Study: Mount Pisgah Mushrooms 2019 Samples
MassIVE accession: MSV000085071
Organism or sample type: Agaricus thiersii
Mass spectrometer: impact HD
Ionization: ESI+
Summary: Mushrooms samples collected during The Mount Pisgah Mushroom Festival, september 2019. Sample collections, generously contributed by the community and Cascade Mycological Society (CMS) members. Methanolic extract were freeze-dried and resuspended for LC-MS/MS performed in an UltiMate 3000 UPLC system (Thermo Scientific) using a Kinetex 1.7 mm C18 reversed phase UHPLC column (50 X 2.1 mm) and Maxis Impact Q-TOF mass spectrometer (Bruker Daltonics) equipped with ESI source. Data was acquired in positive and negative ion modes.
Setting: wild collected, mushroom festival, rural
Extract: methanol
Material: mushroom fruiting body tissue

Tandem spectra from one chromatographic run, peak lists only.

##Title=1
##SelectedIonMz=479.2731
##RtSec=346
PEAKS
[251.033,115]
[325.204,140]
[337.266,314]
[353.199,170]
[371.213,253]
[372.212,171]
[373.224,123]
[405.333,115]
[477.297,179]
[479.274,999]
//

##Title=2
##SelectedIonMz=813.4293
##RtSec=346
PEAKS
[184.053,132]
[187.040,20]
[309.066,17]
[391.238,32]
[449.298,65]
[450.303,19]
[567.349,102]
[568.355,26]
[794.541,15]
[813.428,999]
//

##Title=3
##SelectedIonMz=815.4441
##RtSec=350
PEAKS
[113.032,81]
[129.029,42]
[184.053,592]
[241.091,44]
[309.065,171]
[331.215,79]
[569.363,78]
[794.538,46]
[813.428,203]
[815.446,999]
//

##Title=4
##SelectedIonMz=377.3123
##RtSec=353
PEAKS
[142.054,73]
[149.109,120]
[157.079,999]
[158.082,143]
[159.094,593]
[171.095,99]
[251.164,81]
[252.170,72]
[253.180,68]
[377.312,727]
//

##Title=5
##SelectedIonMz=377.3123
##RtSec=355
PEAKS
[157.079,999]
[159.094,571]
[197.114,154]
[223.131,172]
[235.132,274]
[249.147,256]
[250.157,293]
[251.164,158]
[375.295,375]
[377.311,494]
//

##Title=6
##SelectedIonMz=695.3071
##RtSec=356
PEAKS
[247.080,292]
[337.263,177]
[359.139,295]
[521.431,130]
[539.441,150]
[595.472,804]
[596.474,335]
[599.502,993]
[600.505,362]
[693.452,999]
//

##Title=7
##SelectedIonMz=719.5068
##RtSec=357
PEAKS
[163.987,76]
[184.053,279]
[367.237,118]
[561.488,109]
[575.501,100]
[599.501,91]
[601.509,82]
[621.485,113]
[717.495,314]
[719.509,999]
//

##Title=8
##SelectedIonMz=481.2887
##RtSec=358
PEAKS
[109.074,41]
[135.091,68]
[187.093,98]
[315.185,134]
[337.262,82]
[355.216,365]
[356.218,65]
[463.316,84]
[479.309,424]
[481.289,999]
//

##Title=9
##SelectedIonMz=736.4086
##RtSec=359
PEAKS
[263.223,76]
[306.268,51]
[309.064,614]
[310.067,105]
[337.263,55]
[523.233,38]
[599.504,999]
[600.506,246]
[733.488,114]
[734.488,64]
//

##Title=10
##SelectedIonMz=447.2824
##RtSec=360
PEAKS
[109.075,100]
[120.052,102]
[135.092,94]
[191.087,89]
[285.174,163]
[411.340,81]
[417.235,165]
[445.275,105]
[445.321,145]
[447.282,999]
//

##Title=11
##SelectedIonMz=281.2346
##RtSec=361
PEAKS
[81.038,591]
[83.054,471]
[95.056,999]
[105.042,450]
[109.074,822]
[119.059,569]
[121.074,489]
[133.076,739]
[147.093,649]
[161.111,475]
//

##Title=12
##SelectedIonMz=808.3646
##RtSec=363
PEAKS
[135.017,262]
[247.079,851]
[248.082,113]
[359.138,999]
[360.141,200]
[471.195,569]
[472.198,145]
[583.251,275]
[695.306,182]
[808.364,342]
//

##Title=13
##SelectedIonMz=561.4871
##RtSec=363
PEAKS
[95.019,289]
[95.054,72]
[97.072,75]
[109.073,79]
[113.032,999]
[119.060,96]
[161.110,77]
[263.222,97]
[467.369,174]
[561.487,242]
//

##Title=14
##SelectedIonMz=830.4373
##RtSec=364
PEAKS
[71.016,23]
[95.019,171]
[113.032,999]
[114.036,71]
[158.095,21]
[184.054,107]
[189.071,33]
[207.083,98]
[225.094,119]
[830.436,173]
//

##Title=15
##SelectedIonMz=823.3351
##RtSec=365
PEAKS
[184.054,468]
[263.053,125]
[375.109,294]
[487.170,312]
[561.486,999]
[562.487,403]
[563.494,89]
[599.222,181]
[711.282,135]
[823.334,381]
//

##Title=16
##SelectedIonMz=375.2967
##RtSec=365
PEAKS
[157.079,400]
[195.099,346]
[209.115,305]
[223.131,271]
[235.132,588]
[236.138,224]
[249.149,672]
[250.156,734]
[251.165,333]
[375.296,999]
//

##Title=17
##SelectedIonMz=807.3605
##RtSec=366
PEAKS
[135.017,325]
[184.053,281]
[247.079,872]
[359.139,999]
[360.141,168]
[471.195,542]
[472.197,141]
[583.250,253]
[695.306,164]
[807.360,653]
//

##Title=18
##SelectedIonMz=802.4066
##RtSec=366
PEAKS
[95.019,145]
[113.032,999]
[135.018,70]
[184.053,459]
[207.082,97]
[225.094,83]
[247.080,257]
[359.139,295]
[471.194,135]
[583.251,67]
//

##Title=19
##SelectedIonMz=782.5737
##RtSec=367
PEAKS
[184.053,999]
[185.057,78]
[209.051,104]
[337.264,23]
[497.282,30]
[599.502,203]
[600.506,86]
[685.502,73]
[686.504,28]
[782.575,65]
//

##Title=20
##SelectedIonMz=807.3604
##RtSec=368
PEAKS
[113.032,252]
[135.017,292]
[184.053,334]
[207.980,195]
[247.079,999]
[359.138,988]
[471.195,653]
[583.251,279]
[805.463,166]
[807.359,677]
//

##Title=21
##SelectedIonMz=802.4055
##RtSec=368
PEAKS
[95.020,207]
[113.032,999]
[114.035,73]
[184.053,718]
[207.082,78]
[207.981,78]
[227.111,119]
[247.079,184]
[359.138,249]
[471.194,173]
//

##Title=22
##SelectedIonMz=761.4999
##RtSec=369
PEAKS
[163.986,146]
[184.053,532]
[491.370,999]
[492.373,305]
[545.417,531]
[546.421,258]
[575.502,244]
[600.508,143]
[613.482,314]
[614.485,169]
//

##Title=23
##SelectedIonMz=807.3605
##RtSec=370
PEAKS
[113.032,296]
[135.016,349]
[184.053,622]
[207.979,267]
[247.079,999]
[359.138,879]
[471.195,501]
[805.467,255]
[805.547,224]
[807.362,626]
//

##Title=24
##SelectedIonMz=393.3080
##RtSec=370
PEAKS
[195.097,433]
[209.115,799]
[221.116,581]
[223.131,860]
[227.126,786]
[241.142,808]
[249.149,999]
[251.164,464]
[267.160,856]
[375.295,835]
//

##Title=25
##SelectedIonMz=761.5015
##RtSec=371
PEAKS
[184.053,574]
[263.223,163]
[491.370,999]
[492.372,301]
[545.417,452]
[546.422,197]
[575.502,854]
[576.505,335]
[600.507,159]
[613.483,363]
//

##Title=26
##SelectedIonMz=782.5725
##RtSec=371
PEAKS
[184.053,999]
[185.057,60]
[209.050,113]
[492.375,29]
[599.502,178]
[600.506,71]
[685.505,73]
[686.508,31]
[780.555,29]
[782.570,62]
//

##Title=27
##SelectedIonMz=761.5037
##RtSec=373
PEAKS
[184.053,402]
[337.264,116]
[491.369,532]
[492.373,186]
[545.419,200]
[575.501,999]
[576.504,384]
[577.512,102]
[600.509,96]
[613.483,151]
//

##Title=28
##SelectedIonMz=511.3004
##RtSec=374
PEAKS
[245.063,56]
[256.249,40]
[257.233,74]
[325.203,125]
[369.195,999]
[370.199,231]
[371.201,31]
[479.273,882]
[480.276,295]
[481.280,42]
//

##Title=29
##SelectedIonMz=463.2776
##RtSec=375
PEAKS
[131.021,14]
[133.077,7]
[326.235,7]
[355.216,336]
[356.219,78]
[357.222,8]
[373.230,10]
[382.304,14]
[463.277,999]
//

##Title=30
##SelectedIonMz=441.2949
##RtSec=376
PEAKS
[107.056,149]
[109.036,251]
[135.091,149]
[149.109,859]
[173.077,132]
[191.087,358]
[219.194,221]
[245.140,173]
[315.221,999]
[316.224,285]
//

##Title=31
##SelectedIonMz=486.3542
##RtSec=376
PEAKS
[107.057,58]
[109.037,96]
[135.092,55]
[147.093,61]
[149.109,370]
[191.088,206]
[219.194,175]
[245.138,161]
[315.221,999]
[316.225,257]
//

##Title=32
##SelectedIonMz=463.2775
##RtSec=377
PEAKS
[131.022,11]
[145.004,11]
[177.034,11]
[355.216,389]
[356.219,86]
[357.223,11]
[373.222,10]
[463.277,999]
//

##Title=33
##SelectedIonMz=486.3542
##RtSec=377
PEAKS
[109.036,102]
[125.106,84]
[135.092,111]
[147.094,83]
[149.109,450]
[191.087,261]
[219.194,140]
[245.137,149]
[315.220,999]
[316.224,175]
//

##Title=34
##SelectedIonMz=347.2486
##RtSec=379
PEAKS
[93.039,454]
[95.056,205]
[107.058,505]
[121.074,237]
[135.092,157]
[145.077,157]
[147.092,296]
[149.108,999]
[163.127,150]
[191.087,163]
//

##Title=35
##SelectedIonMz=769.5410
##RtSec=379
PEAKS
[184.053,999]
[207.980,639]
[317.234,347]
[479.272,172]
[481.288,695]
[482.295,401]
[599.503,355]
[600.506,142]
[767.526,136]
[769.538,282]
//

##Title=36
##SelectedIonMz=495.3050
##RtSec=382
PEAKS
[337.264,7]
[355.216,247]
[356.220,54]
[357.221,9]
[359.212,12]
[373.228,11]
[463.277,15]
[493.328,16]
[493.378,7]
[495.305,999]
//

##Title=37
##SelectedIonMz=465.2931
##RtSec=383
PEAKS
[131.021,20]
[133.075,19]
[159.093,14]
[173.115,13]
[357.230,299]
[358.234,82]
[359.241,16]
[463.276,55]
[463.318,63]
[465.292,999]
//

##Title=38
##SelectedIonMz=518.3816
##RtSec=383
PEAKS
[107.057,57]
[147.094,56]
[149.108,270]
[184.053,323]
[191.087,156]
[219.193,124]
[231.121,53]
[245.139,131]
[315.221,999]
[316.223,230]
//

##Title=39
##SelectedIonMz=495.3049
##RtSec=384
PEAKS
[323.189,27]
[337.263,20]
[341.198,14]
[355.215,362]
[356.219,82]
[357.219,17]
[359.211,68]
[360.214,16]
[493.323,18]
[495.304,999]
//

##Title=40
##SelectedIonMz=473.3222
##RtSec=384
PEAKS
[81.038,388]
[113.068,999]
[119.059,165]
[121.075,145]
[135.091,160]
[149.108,611]
[191.087,227]
[219.193,164]
[315.220,700]
[363.078,787]
//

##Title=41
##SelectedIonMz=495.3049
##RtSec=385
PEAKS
[163.050,13]
[337.264,18]
[355.215,547]
[356.219,121]
[357.199,15]
[357.225,20]
[359.209,14]
[373.225,18]
[495.305,999]
//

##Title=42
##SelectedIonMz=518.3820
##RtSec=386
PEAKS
[81.039,194]
[113.069,810]
[141.067,200]
[149.109,303]
[184.053,656]
[191.087,201]
[245.138,152]
[315.220,999]
[316.223,197]
[455.349,237]
//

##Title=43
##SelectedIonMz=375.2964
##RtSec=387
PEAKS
[157.079,262]
[195.097,299]
[209.115,245]
[223.132,294]
[234.124,147]
[235.131,442]
[249.148,806]
[250.155,671]
[251.162,350]
[375.296,999]
//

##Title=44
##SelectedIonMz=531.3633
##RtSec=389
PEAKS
[105.041,73]
[111.051,38]
[135.095,39]
[195.080,72]
[251.116,39]
[337.264,41]
[357.194,36]
[411.321,43]
[529.402,140]
[531.363,999]
//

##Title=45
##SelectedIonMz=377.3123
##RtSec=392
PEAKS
[149.109,112]
[157.079,999]
[158.082,126]
[159.095,520]
[160.098,69]
[171.096,73]
[249.149,126]
[250.156,80]
[375.296,225]
[377.312,659]
//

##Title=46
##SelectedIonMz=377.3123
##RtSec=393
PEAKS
[149.109,112]
[157.079,999]
[158.083,129]
[159.094,469]
[197.113,82]
[235.132,94]
[249.148,284]
[250.156,193]
[375.296,456]
[377.312,559]
//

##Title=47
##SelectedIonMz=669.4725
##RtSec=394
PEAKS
[290.144,160]
[319.215,462]
[320.219,127]
[341.199,999]
[342.202,209]
[351.242,125]
[373.227,434]
[374.231,104]
[622.028,101]
[669.473,781]
//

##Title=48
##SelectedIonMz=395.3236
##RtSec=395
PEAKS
[157.079,915]
[183.097,484]
[197.113,514]
[199.129,532]
[209.115,541]
[211.130,999]
[223.131,511]
[251.165,664]
[253.180,477]
[377.311,845]
//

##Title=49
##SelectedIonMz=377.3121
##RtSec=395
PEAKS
[142.054,77]
[149.109,97]
[157.079,999]
[158.082,126]
[159.094,561]
[160.097,65]
[171.095,110]
[197.114,90]
[209.116,64]
[377.312,619]
//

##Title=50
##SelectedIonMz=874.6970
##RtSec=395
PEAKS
[184.053,85]
[377.313,999]
[378.316,304]
[379.319,44]
[393.310,56]
[395.323,116]
[429.330,54]
[451.315,320]
[575.502,55]
[599.506,57]
//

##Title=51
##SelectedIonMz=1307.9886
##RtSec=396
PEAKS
[184.054,56]
[451.313,999]
[452.316,276]
[469.324,229]
[470.329,75]
[549.481,54]
[575.513,129]
[669.466,54]
[782.501,77]
[879.646,54]
//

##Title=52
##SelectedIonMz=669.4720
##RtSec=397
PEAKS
[317.198,91]
[319.215,233]
[320.219,66]
[341.199,999]
[342.203,226]
[351.244,80]
[373.226,678]
[374.231,170]
[667.456,289]
[669.470,315]
//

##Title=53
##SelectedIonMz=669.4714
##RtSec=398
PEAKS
[317.199,75]
[319.215,215]
[320.221,65]
[341.198,999]
[342.202,257]
[351.243,115]
[373.226,520]
[374.229,123]
[667.456,228]
[669.471,165]
//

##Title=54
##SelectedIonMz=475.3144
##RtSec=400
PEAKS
[95.056,27]
[149.109,38]
[223.069,30]
[321.171,999]
[322.174,159]
[323.181,29]
[337.263,50]
[339.183,464]
[340.184,80]
[341.204,38]
//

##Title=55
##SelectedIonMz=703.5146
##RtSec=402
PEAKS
[184.053,29]
[276.253,26]
[337.265,27]
[367.239,116]
[423.265,57]
[561.488,251]
[562.488,93]
[700.489,22]
[701.511,56]
[703.515,999]
//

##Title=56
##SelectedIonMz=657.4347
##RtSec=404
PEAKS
[299.244,45]
[303.146,90]
[319.214,35]
[321.157,130]
[335.211,33]
[359.212,109]
[377.186,38]
[561.484,130]
[655.451,40]
[657.435,999]
//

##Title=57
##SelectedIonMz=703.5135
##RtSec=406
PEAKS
[95.055,106]
[184.053,115]
[337.151,131]
[337.260,97]
[561.487,999]
[562.490,426]
[563.492,133]
[587.502,72]
[701.495,85]
[703.511,277]
//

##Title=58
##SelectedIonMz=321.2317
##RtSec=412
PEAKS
[123.054,305]
[124.056,87]
[135.056,111]
[149.072,62]
[179.122,999]
[180.127,85]
[265.165,292]
[303.216,60]
[319.168,79]
[321.232,359]
//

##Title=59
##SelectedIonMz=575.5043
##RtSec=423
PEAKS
[81.039,161]
[95.055,236]
[105.039,130]
[109.073,203]
[135.092,115]
[161.115,113]
[263.224,193]
[573.400,122]
[573.492,383]
[575.502,999]
//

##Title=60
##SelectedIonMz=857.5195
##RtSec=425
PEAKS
[184.053,56]
[283.006,999]
[284.009,78]
[285.012,30]
[575.502,229]
[576.505,120]
[577.508,52]
[597.482,52]
[804.558,31]
[857.522,206]
//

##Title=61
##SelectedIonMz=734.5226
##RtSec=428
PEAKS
[154.987,47]
[163.986,149]
[184.053,50]
[239.220,46]
[263.223,46]
[575.502,999]
[576.505,398]
[577.512,93]
[597.486,109]
[695.466,56]
//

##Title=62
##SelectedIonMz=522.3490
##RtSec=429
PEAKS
[86.063,50]
[104.078,192]
[123.055,50]
[124.971,66]
[135.093,51]
[184.053,999]
[185.056,119]
[237.096,50]
[365.157,64]
[520.334,96]
//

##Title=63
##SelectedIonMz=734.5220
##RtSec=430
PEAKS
[120.940,47]
[163.987,124]
[184.054,44]
[239.221,63]
[263.222,68]
[575.502,999]
[576.506,405]
[577.507,83]
[597.484,87]
[695.464,59]
//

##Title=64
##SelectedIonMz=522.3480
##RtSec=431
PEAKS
[86.065,77]
[104.077,268]
[123.054,71]
[124.974,91]
[177.073,58]
[184.053,999]
[185.056,70]
[337.258,99]
[520.270,62]
[520.338,125]
//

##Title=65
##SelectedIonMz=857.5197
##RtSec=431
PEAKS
[184.052,100]
[197.061,69]
[283.006,999]
[284.008,106]
[575.504,269]
[576.505,150]
[577.511,69]
[597.488,72]
[804.556,62]
[857.517,282]
//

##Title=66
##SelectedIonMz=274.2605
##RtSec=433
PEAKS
[88.046,111]
[95.054,57]
[106.057,46]
[137.075,46]
[172.076,51]
[218.089,46]
[254.230,67]
[256.249,263]
[272.221,49]
[274.260,999]
//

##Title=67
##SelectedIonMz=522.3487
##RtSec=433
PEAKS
[95.058,75]
[104.078,95]
[121.074,93]
[122.070,110]
[184.053,999]
[185.057,90]
[519.351,88]
[520.261,72]
[520.334,190]
[520.524,79]
//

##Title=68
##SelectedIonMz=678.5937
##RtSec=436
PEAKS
[282.266,58]
[300.278,47]
[551.331,57]
[561.482,82]
[583.474,57]
[664.623,67]
[675.425,51]
[675.521,52]
[676.529,64]
[678.602,999]
//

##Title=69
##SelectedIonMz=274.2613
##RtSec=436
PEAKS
[88.046,79]
[102.063,58]
[119.059,47]
[134.055,47]
[191.065,50]
[192.080,49]
[256.248,274]
[257.250,73]
[272.191,61]
[274.260,999]
//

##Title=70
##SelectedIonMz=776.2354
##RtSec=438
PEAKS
[184.053,527]
[223.046,260]
[284.998,218]
[299.051,393]
[355.060,999]
[356.061,328]
[357.057,174]
[359.019,364]
[371.092,398]
[429.084,199]
//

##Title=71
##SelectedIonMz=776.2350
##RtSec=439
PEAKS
[184.054,662]
[223.047,321]
[284.999,223]
[299.049,423]
[355.061,999]
[356.062,327]
[357.059,198]
[359.020,405]
[371.093,310]
[429.081,233]
//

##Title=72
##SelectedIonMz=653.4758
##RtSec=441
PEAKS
[264.255,430]
[265.240,174]
[282.266,999]
[283.270,132]
[300.279,430]
[356.342,92]
[620.597,220]
[638.608,753]
[639.611,217]
[653.475,348]
//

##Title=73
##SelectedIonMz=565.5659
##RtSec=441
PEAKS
[281.281,163]
[282.267,885]
[283.270,206]
[299.294,223]
[300.296,53]
[309.314,177]
[310.300,999]
[311.303,165]
[327.327,243]
[565.562,100]
//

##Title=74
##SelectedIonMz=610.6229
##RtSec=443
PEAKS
[281.280,261]
[282.267,999]
[283.270,172]
[299.294,462]
[309.314,222]
[310.299,910]
[311.303,208]
[327.327,489]
[565.566,428]
[566.567,179]
//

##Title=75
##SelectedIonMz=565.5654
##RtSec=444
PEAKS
[281.282,172]
[282.266,986]
[283.269,141]
[299.293,231]
[300.295,65]
[309.316,168]
[310.300,999]
[311.303,195]
[327.326,272]
[565.565,88]
//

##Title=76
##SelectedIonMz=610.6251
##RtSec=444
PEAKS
[281.281,348]
[282.267,999]
[283.269,215]
[299.294,521]
[309.316,281]
[310.300,950]
[311.303,234]
[327.326,453]
[565.564,445]
[566.566,169]
//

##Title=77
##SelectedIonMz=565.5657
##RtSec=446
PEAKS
[281.284,186]
[282.267,999]
[283.271,218]
[299.294,220]
[300.297,82]
[309.314,174]
[310.300,999]
[311.303,303]
[327.327,219]
[565.560,82]
//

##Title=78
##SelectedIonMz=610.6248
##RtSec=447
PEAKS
[281.283,225]
[282.267,999]
[283.271,175]
[299.295,481]
[309.313,231]
[310.300,830]
[311.303,251]
[327.326,397]
[565.561,410]
[566.567,187]
//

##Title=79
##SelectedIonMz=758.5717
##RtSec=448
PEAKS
[184.053,999]
[185.058,56]
[575.503,230]
[576.504,51]
[599.503,247]
[600.507,104]
[601.517,143]
[602.523,53]
[603.535,59]
[758.574,67]
//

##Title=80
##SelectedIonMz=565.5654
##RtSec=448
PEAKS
[122.069,63]
[281.282,148]
[282.266,971]
[283.270,148]
[299.295,277]
[309.313,163]
[310.299,999]
[311.302,194]
[327.327,188]
[565.565,97]
//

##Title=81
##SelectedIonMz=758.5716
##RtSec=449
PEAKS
[184.053,999]
[185.056,61]
[575.504,209]
[576.508,73]
[599.503,253]
[600.506,84]
[601.516,183]
[602.517,61]
[603.533,59]
[758.573,73]
//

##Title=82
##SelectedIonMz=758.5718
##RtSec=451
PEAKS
[184.053,999]
[185.055,54]
[575.504,253]
[576.506,75]
[599.503,270]
[600.508,100]
[601.515,179]
[602.524,75]
[603.534,61]
[758.573,76]
//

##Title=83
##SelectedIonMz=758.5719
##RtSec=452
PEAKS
[184.053,999]
[276.256,194]
[558.522,84]
[575.503,211]
[576.511,77]
[599.502,243]
[600.506,121]
[601.518,197]
[602.522,69]
[758.576,78]
//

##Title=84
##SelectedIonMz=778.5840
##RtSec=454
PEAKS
[184.053,999]
[185.057,27]
[778.584,389]
//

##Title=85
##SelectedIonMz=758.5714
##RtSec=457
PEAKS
[184.053,999]
[185.055,69]
[263.224,74]
[575.503,210]
[576.508,77]
[599.502,263]
[600.507,129]
[601.519,199]
[602.519,69]
[603.534,85]
//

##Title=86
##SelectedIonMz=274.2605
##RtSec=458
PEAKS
[70.031,54]
[88.046,158]
[102.062,128]
[106.058,134]
[230.227,55]
[233.117,67]
[256.247,190]
[257.256,111]
[272.221,64]
[274.261,999]
//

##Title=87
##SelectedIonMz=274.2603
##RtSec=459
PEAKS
[88.045,66]
[105.038,62]
[106.057,76]
[212.220,54]
[230.119,50]
[254.241,50]
[256.247,152]
[257.248,54]
[272.225,50]
[274.262,999]
//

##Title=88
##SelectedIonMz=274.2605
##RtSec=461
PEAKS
[88.045,116]
[102.062,45]
[106.057,107]
[124.061,31]
[230.081,36]
[230.123,31]
[256.248,165]
[257.251,88]
[272.148,35]
[274.261,999]
//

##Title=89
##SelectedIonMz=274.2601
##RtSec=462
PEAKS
[88.045,110]
[102.060,40]
[106.058,63]
[117.042,47]
[212.219,46]
[230.230,82]
[254.230,61]
[256.249,192]
[257.254,40]
[274.260,999]
//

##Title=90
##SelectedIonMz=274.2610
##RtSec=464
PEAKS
[88.047,83]
[102.063,59]
[106.059,58]
[107.058,31]
[203.067,34]
[205.050,37]
[230.125,40]
[254.232,65]
[256.248,224]
[274.260,999]
//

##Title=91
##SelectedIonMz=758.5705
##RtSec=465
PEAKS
[184.053,999]
[185.058,75]
[575.503,226]
[576.506,77]
[599.504,326]
[600.508,129]
[601.518,217]
[602.522,87]
[603.538,72]
[758.574,93]
//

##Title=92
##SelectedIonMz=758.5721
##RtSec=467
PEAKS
[184.053,999]
[337.264,49]
[575.503,183]
[576.508,70]
[599.503,279]
[600.507,121]
[601.517,222]
[602.522,92]
[603.535,70]
[758.573,75]
//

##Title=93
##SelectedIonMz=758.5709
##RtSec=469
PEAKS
[184.053,999]
[185.056,74]
[263.221,56]
[575.504,209]
[576.508,73]
[599.501,327]
[600.507,134]
[601.516,169]
[603.532,72]
[758.570,68]
//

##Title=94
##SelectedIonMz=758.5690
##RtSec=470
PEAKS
[184.053,999]
[185.058,61]
[575.502,192]
[576.506,79]
[599.502,342]
[600.506,128]
[601.516,226]
[602.519,66]
[603.530,90]
[758.576,96]
//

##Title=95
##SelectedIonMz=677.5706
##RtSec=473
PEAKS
[283.101,77]
[455.206,67]
[561.485,233]
[576.504,181]
[583.465,134]
[674.516,76]
[675.369,81]
[675.428,165]
[675.548,411]
[677.569,999]
//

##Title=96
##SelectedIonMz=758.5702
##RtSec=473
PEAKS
[184.053,999]
[185.056,98]
[263.223,62]
[575.503,159]
[599.503,250]
[600.509,136]
[601.520,219]
[602.520,81]
[603.533,88]
[758.572,76]
//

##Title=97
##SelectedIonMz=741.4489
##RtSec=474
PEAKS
[163.987,311]
[461.198,422]
[462.202,171]
[575.506,166]
[597.491,175]
[599.498,153]
[603.534,637]
[604.538,193]
[738.503,163]
[741.448,999]
//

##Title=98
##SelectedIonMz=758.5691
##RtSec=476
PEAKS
[184.053,999]
[185.056,85]
[337.267,73]
[575.501,210]
[599.501,365]
[600.507,124]
[601.513,155]
[602.520,52]
[603.531,79]
[756.532,54]
//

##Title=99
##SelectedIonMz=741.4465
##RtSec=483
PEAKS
[124.911,96]
[163.987,242]
[461.200,445]
[462.203,117]
[463.211,120]
[599.504,123]
[601.522,99]
[603.532,229]
[738.501,104]
[741.446,999]
//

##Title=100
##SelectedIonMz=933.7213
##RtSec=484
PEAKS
[333.190,41]
[637.489,38]
[651.463,54]
[653.483,57]
[654.473,43]
[804.556,50]
[930.226,235]
[931.231,261]
[931.703,431]
[933.720,999]
//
